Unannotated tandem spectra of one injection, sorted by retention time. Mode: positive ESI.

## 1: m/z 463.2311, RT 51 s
mz,Intensity
463.232,999
419.205,22
375.201,7

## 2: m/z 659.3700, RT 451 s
mz,Intensity
659.371,999
206.474,12

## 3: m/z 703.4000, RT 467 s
mz,Intensity
703.396,999
650.707,14

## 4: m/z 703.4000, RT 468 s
mz,Intensity
703.397,999
150.041,18
664.316,16
190.914,14

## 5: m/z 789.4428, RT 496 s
mz,Intensity
789.443,999

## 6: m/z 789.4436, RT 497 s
mz,Intensity
789.444,999
782.178,5

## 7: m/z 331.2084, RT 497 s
mz,Intensity
331.208,999
229.182,6

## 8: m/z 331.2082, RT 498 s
mz,Intensity
331.209,999
229.182,11

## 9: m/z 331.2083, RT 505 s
mz,Intensity
331.209,999
114.091,6

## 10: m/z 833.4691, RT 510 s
mz,Intensity
833.470,999
206.484,13

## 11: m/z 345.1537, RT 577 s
mz,Intensity
229.182,999
281.192,250
230.186,212
280.190,192
214.158,190
261.124,139

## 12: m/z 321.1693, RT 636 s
mz,Intensity
275.162,999
257.152,924
261.147,821
243.137,764
303.161,725
253.069,684
187.110,628
215.105,570
191.105,538
285.146,538
229.120,537
151.074,517
219.136,517
173.095,512
239.141,487
149.022,471
159.116,465
91.053,453
217.085,442
203.106,434
145.100,431
229.157,428
143.084,416
83.049,413
121.100,404
201.126,403
205.084,395
147.079,394

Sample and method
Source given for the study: environmental samples
Instrument: Q Exactive
Preparation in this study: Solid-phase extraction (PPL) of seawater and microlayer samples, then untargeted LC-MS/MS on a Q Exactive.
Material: dissolved organic matter
Setting: seaspray mesocosm
Extract: solid-phase extraction (PPL)
Title: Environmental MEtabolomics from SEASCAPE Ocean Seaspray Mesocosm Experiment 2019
